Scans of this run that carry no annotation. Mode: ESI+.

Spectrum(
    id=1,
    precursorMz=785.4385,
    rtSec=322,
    masses=[437.195,438.198,371.232,303.122,371.332,501.314,387.314,98.975,438.266,195.140,783.367,351.164,297.246,437.323],
    heights=[100,24,14,13,10,9,9,9,9,8,8,8,8,8]
)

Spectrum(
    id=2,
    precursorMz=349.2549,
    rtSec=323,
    masses=[145.050,97.017,305.736,128.046,342.757,331.108,163.058,127.039,347.344,200.952,99.046,194.113,310.238,130.999],
    heights=[100,50,45,42,42,41,41,40,40,38,37,36,33,32]
)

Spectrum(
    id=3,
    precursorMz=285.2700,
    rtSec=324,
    masses=[151.007,157.133,283.139,207.808,226.245,247.245,283.183,270.240,226.116,177.173,267.249,247.123,267.193,217.090],
    heights=[100,98,96,92,92,90,82,80,76,74,72,68,68,56]
)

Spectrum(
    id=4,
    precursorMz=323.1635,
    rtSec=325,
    masses=[323.162,141.074,321.201,285.278,267.113,145.067,321.254,193.066,281.111,313.178,172.084,177.089,176.081,269.116],
    heights=[100,75,74,73,57,54,54,49,46,43,42,42,41,40]
)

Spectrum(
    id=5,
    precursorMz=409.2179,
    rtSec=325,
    masses=[409.221,329.206,332.688,225.043,378.199,188.930,234.159,352.257,277.174,231.141,295.167,321.206,399.244,390.253],
    heights=[100,41,36,34,34,32,32,32,30,29,28,28,28,27]
)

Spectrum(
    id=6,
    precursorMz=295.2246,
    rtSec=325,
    masses=[293.242,160.133,160.156,293.169,98.987,261.203,141.121,161.137,123.117,111.087,143.126,257.250,162.150,133.963],
    heights=[100,86,47,47,44,43,42,37,35,33,33,33,26,25]
)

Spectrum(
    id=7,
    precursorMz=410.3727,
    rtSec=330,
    masses=[410.372,323.228,211.051,323.156,408.241,209.081,237.079,292.264,363.753,371.153,137.133,128.118,225.088,303.117],
    heights=[100,42,41,38,36,35,34,34,32,32,31,29,28,28]
)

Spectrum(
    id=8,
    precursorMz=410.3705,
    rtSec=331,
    masses=[410.374,210.196,168.116,353.206,332.158,101.061,248.079,223.154,360.900,391.114,277.930,404.034,240.242,145.951],
    heights=[100,33,30,30,29,28,28,26,26,26,26,25,25,23]
)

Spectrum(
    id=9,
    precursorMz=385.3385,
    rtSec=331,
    masses=[282.280,248.995,305.116,383.231,257.092,383.122,233.133,98.971,136.921,306.118,147.117,383.196,296.909,317.170],
    heights=[100,62,51,51,48,47,46,45,43,43,39,39,36,36]
)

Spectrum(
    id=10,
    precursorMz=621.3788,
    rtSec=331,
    masses=[621.385,149.103,618.353,457.697,209.916,191.182,121.068,367.242,229.751,219.135,375.275,535.726,619.348,125.099],
    heights=[100,62,58,50,48,47,44,44,43,41,41,39,39,37]
)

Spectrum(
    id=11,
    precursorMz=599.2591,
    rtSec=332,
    masses=[599.260,311.128,142.938,456.829,478.724,259.168,581.315,571.106,584.327,489.284,528.437,205.134,337.102,561.370],
    heights=[100,21,13,8,8,8,8,7,7,7,6,6,6,6]
)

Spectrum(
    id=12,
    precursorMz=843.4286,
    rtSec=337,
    masses=[311.129,142.937,260.849,517.406,839.447,614.672,501.197,517.211,277.877,841.432,312.133,780.240,313.118,716.380],
    heights=[100,28,19,18,16,16,15,14,14,14,14,13,13,12]
)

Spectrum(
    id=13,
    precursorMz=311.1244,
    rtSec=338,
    masses=[311.126,142.939,99.985,268.265,193.160,193.122,161.029,309.175,161.097,209.164,309.138,142.054,309.243,159.854],
    heights=[100,25,10,9,7,7,6,6,6,5,5,5,5,5]
)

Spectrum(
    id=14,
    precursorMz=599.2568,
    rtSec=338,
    masses=[311.125,142.939,527.101,521.574,532.318,168.108,314.843,337.088,371.234,529.132,313.122,195.101,249.149,399.204],
    heights=[100,47,45,44,43,36,34,32,28,28,27,26,26,26]
)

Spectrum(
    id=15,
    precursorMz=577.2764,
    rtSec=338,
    masses=[311.128,312.127,575.364,575.316,151.125,466.111,195.143,235.119,379.128,386.941,401.282,304.123,311.019,343.210],
    heights=[100,42,23,21,19,19,18,18,18,18,17,17,15,15]
)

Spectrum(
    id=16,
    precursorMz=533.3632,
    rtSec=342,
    masses=[255.115,531.401,189.080,146.093,400.940,122.165,531.352,219.077,262.794,367.017,461.179,292.217,288.159,265.132],
    heights=[100,98,89,84,82,79,73,71,70,70,70,67,65,62]
)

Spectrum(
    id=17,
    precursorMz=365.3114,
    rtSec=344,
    masses=[365.314,307.185,98.989,305.116,363.217,305.148,243.101,209.957,311.132,324.804,309.194,228.950,252.167,272.894],
    heights=[100,18,16,14,14,13,12,12,12,12,11,11,10,10]
)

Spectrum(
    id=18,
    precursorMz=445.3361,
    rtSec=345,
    masses=[445.341,388.341,343.273,362.869,390.957,282.281,388.207,308.900,342.282,353.012,373.212,387.349,443.265,355.210],
    heights=[100,19,15,15,14,14,14,11,11,11,10,10,10,10]
)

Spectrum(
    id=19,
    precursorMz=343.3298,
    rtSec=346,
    masses=[343.331,282.278,283.280,326.302,179.040,255.258,305.805,159.118,269.107,281.134,122.936,221.149,171.099,286.876],
    heights=[100,92,51,43,30,29,29,28,27,27,26,26,25,25]
)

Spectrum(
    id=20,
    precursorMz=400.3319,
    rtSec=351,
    masses=[281.247,282.281,323.192,183.175,201.127,280.838,225.225,257.917,279.898,284.022,392.253,281.145,398.326,229.140],
    heights=[100,70,50,42,42,40,38,38,36,35,35,35,34,33]
)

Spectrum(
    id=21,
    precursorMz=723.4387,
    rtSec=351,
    masses=[213.112,715.688,517.351,648.727,184.149,228.941,115.078,278.159,359.032,343.155,305.917,703.443,346.910,435.236],
    heights=[100,100,98,93,91,91,87,84,84,80,76,76,75,75]
)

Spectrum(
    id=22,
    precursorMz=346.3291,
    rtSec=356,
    masses=[346.333,289.155,329.163,328.318,262.953,185.079,203.025,189.061,136.933,309.135,312.316,303.159,110.880,310.308],
    heights=[100,35,29,26,25,25,25,24,23,23,17,15,12,7]
)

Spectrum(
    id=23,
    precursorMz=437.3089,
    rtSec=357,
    masses=[437.313,355.154,173.091,243.170,334.308,269.182,361.181,358.154,244.120,379.075,435.224,394.238,150.063,189.130],
    heights=[100,77,61,50,49,48,48,47,46,46,46,44,41,41]
)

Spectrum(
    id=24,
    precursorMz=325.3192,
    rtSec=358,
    masses=[325.323,212.128,84.037,139.123,282.297,137.138,192.080,281.299,294.131,231.096,224.882,276.320,311.852,197.186],
    heights=[100,22,21,21,20,19,18,18,18,17,17,16,16,15]
)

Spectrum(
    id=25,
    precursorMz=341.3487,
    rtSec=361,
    masses=[341.353,177.165,299.187,339.170,296.291,281.255,127.117,339.280,282.130,323.196,339.093,160.111,249.218,339.324],
    heights=[100,22,19,18,17,16,13,12,12,11,11,11,6,6]
)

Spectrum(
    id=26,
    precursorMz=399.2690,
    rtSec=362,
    masses=[399.273,296.297,297.290,358.161,281.766,133.039,396.771,203.138,397.266,243.977,287.197,209.133,210.052,364.133],
    heights=[100,25,5,4,3,3,3,3,3,3,3,3,3,3]
)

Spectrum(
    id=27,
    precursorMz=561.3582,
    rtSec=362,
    masses=[561.359,558.827,221.134,327.237,340.873,526.312,146.060,343.177,547.383,158.058,133.082,239.081,249.146,385.276],
    heights=[100,19,19,19,19,19,18,17,15,15,14,14,14,14]
)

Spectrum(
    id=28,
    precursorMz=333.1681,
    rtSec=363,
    masses=[253.213,227.012,254.217,243.148,203.172,331.144,137.117,330.315,295.156,264.025,185.887,227.171,253.813,285.886],
    heights=[100,62,49,45,39,38,36,32,28,27,26,26,17,16]
)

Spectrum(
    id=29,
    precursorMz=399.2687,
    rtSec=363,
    masses=[399.271,296.294,368.108,357.147,245.113,397.314,211.106,297.302,349.172,378.722,283.272,355.157,346.955,163.849],
    heights=[100,36,8,7,7,7,6,6,6,6,6,6,6,5]
)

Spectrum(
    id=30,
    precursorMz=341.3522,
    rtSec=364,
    masses=[341.352,339.272,339.064,113.013,338.276,282.033,296.296,150.092,235.091,240.230,297.287,317.916,339.108,259.860],
    heights=[100,70,26,24,24,23,23,22,22,22,20,20,20,18]
)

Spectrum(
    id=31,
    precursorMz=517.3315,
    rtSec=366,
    masses=[517.336,447.357,124.082,429.275,322.160,355.164,289.214,448.249,199.156,501.733,291.156,448.346,208.932,377.229],
    heights=[100,36,19,19,17,15,15,14,14,14,14,14,13,13]
)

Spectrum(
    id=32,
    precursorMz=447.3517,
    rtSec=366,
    masses=[447.355,445.314,344.300,389.345,436.986,243.157,368.116,213.126,436.703,146.103,410.126,445.170,169.950,311.111],
    heights=[100,49,10,8,6,6,6,6,6,5,5,5,5,5]
)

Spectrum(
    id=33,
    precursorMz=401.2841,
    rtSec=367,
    masses=[401.289,296.296,297.298,399.316,180.190,399.347,382.706,296.947,399.257,381.271,297.232,195.007,283.273,317.951],
    heights=[100,39,21,17,15,14,13,12,12,11,11,11,11,10]
)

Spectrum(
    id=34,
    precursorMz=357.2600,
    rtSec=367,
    masses=[355.278,339.344,357.255,355.156,163.079,338.346,355.222,314.192,199.189,288.929,247.233,296.287,111.966,270.267],
    heights=[100,94,87,58,55,53,53,49,48,47,46,45,44,40]
)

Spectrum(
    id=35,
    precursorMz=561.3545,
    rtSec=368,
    masses=[375.017,538.332,382.862,439.214,479.225,447.353,361.033,421.259,254.143,372.881,526.791,345.207,258.892,182.153],
    heights=[100,92,82,78,73,71,70,70,66,66,62,61,59,58]
)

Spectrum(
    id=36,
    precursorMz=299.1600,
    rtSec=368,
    masses=[299.161,257.247,183.968,215.179,297.177,227.036,243.176,272.141,258.236,297.235,259.145],
    heights=[100,24,19,19,18,18,17,13,12,12,5]
)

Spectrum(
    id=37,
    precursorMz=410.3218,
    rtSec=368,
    masses=[410.325,371.168,351.145,385.166,298.234,114.090,246.173,262.736,252.170,355.143,308.295,310.308,369.243,133.105],
    heights=[100,42,27,26,22,21,21,21,20,20,20,20,19,18]
)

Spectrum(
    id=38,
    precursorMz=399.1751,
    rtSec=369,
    masses=[399.179,142.938,296.297,358.146,297.302,372.197,263.136,397.299,382.328,152.946,265.112,325.827,165.126,313.094],
    heights=[100,8,5,5,4,4,3,3,3,3,3,3,3,3]
)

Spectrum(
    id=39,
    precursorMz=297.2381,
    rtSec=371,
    masses=[297.239,295.246,252.234,125.099,160.129,134.868,109.103,123.117,172.834,217.195,258.239,257.244,207.037,196.162],
    heights=[100,54,44,42,42,40,36,36,35,34,33,32,30,29]
)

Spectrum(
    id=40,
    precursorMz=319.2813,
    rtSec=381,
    masses=[151.093,317.111,120.958,317.146,317.256,255.201,297.699,113.131,303.260,224.980,317.208,134.088],
    heights=[100,100,83,74,69,67,65,63,61,56,54,37]
)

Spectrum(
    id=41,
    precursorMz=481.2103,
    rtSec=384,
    masses=[481.211,225.156,293.226,385.666,240.230,97.101,419.158,383.684,441.766,202.891,224.196,339.155,341.264,469.248],
    heights=[100,36,32,29,27,27,26,25,25,24,24,24,24,24]
)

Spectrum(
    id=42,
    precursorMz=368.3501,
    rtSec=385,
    masses=[368.355,327.199,351.351,359.409,366.194,366.282,309.184,351.157,331.271,291.268,328.192,366.143,171.135,299.164],
    heights=[100,30,17,16,16,15,15,14,14,13,13,12,12,12]
)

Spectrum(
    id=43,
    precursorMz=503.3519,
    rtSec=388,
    masses=[503.353,407.334,424.358,370.755,455.835,309.383,433.755,467.336,190.116,95.084,357.408,437.002,124.080,245.138],
    heights=[100,45,19,12,11,9,9,9,9,9,9,9,8,8]
)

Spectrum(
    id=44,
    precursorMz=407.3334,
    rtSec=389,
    masses=[407.338,237.156,133.078,239.189,177.117,266.167,301.274,369.110,187.156,339.101,244.111,205.933,239.148,405.290],
    heights=[100,46,44,43,40,39,37,37,35,35,33,32,30,30]
)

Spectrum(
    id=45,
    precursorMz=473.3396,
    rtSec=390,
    masses=[473.345,281.178,365.365,221.161,134.914,401.351,441.754,470.409,171.099,269.982,263.744,244.942,455.411,471.322],
    heights=[100,9,8,8,8,7,7,7,6,6,6,5,5,5]
)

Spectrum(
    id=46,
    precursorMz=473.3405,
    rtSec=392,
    masses=[473.341,144.077,265.193,433.126,311.206,227.141,304.075,287.156,441.252,441.278,161.011,471.272,285.926,414.364],
    heights=[100,14,10,10,10,9,9,9,9,9,8,8,7,7]
)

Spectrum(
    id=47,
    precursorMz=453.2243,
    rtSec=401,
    masses=[453.229,350.339,450.284,403.310,402.255,414.287,364.209,450.037,450.714,235.934,380.389,402.747,413.194,266.079],
    heights=[100,14,14,13,12,11,11,11,11,10,10,10,10,10]
)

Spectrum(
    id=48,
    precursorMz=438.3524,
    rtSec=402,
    masses=[438.357,356.288,377.221,334.750,267.171,337.241,397.159,402.240,373.119,234.156,262.978,371.154,354.011,377.136],
    heights=[100,24,22,21,20,20,20,19,18,18,18,18,17,17]
)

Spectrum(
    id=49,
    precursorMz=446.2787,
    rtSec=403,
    masses=[446.282,443.333,443.264,310.291,412.733,298.169,444.403,365.159,405.295,412.293,339.211,425.231,309.271,133.090],
    heights=[100,18,17,12,10,9,9,8,8,8,8,8,8,8]
)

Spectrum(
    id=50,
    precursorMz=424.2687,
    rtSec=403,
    masses=[424.273,335.187,207.137,141.955,327.230,278.239,322.298,390.233,364.144,151.100,338.822,377.322,220.901,415.248],
    heights=[100,14,12,12,12,11,11,11,11,11,10,10,10,10]
)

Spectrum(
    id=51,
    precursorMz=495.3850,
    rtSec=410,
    masses=[327.195,133.086,210.118,386.445,102.074,191.772,267.170,255.236,441.277,279.825,461.311,257.247,213.218,282.250],
    heights=[100,59,53,47,44,42,41,39,39,38,36,36,35,35]
)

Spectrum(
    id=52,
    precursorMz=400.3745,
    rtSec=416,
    masses=[400.377,311.295,312.299,258.982,199.072,398.243,255.150,350.184,110.846,213.260,348.982,380.289,396.105,164.855],
    heights=[100,59,8,7,6,5,5,5,5,5,5,5,4,4]
)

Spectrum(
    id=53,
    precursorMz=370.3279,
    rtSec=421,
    masses=[370.330,106.088,153.022,368.209,368.368,302.162,247.121,311.251,327.248,191.017,235.238,107.090,195.140,353.330],
    heights=[100,35,26,23,23,21,19,18,18,18,17,15,14,12]
)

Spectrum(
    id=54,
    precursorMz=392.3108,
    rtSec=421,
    masses=[392.312,126.945,351.709,120.093,343.221,238.967,351.164,260.143,354.285,147.081,237.055,390.296,375.163,238.927],
    heights=[100,40,38,37,35,34,34,32,31,31,31,31,30,29]
)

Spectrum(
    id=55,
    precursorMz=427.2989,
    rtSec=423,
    masses=[427.304,311.302,280.225,142.937,381.423,347.319,305.037,96.921,386.187,404.423,232.894,251.874,320.202,297.287],
    heights=[100,12,7,6,6,6,6,6,5,5,5,5,5,5]
)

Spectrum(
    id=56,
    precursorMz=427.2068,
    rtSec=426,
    masses=[427.208,422.772,382.878,394.092,269.858,356.269,142.938,275.950,389.141,236.127,385.190,386.191,333.041,360.160],
    heights=[100,6,6,6,5,5,5,5,5,4,4,4,4,4]
)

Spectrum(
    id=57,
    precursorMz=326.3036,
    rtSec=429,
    masses=[326.302,236.277,78.991,189.165,170.202,286.282,309.274,134.104,239.180,280.281,181.072,224.145,285.271,283.251],
    heights=[100,37,37,34,33,32,30,30,29,28,27,27,27,26]
)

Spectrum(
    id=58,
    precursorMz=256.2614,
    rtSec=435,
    masses=[256.265,173.044,153.010,234.214,165.812,134.868,116.107,193.963,200.205,174.858,92.936,128.107,196.988,213.914],
    heights=[100,8,7,7,6,6,6,6,6,5,5,5,5,4]
)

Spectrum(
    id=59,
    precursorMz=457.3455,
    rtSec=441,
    masses=[457.349,351.679,155.112,339.325,447.292,367.192,398.243,269.103,293.221,371.952,246.155,328.210,440.366,203.181],
    heights=[100,18,14,14,13,13,12,11,11,11,10,10,10,10]
)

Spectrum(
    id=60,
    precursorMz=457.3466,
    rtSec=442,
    masses=[457.345,455.339,109.093,295.195,429.163,353.323,133.092,451.384,207.209,267.815,393.223,339.071,415.203,422.338],
    heights=[100,32,30,30,29,27,26,26,25,24,24,23,23,23]
)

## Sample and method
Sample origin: Homo sapiens
Mass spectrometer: maXis
Preparation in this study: Moist swabs (50% ethanol), extracted in ethanol-water (1:1); reverse-phase C18 LC, ESI positive, Bruker maXis Impact MS/MS.
Material: skin swab
Project: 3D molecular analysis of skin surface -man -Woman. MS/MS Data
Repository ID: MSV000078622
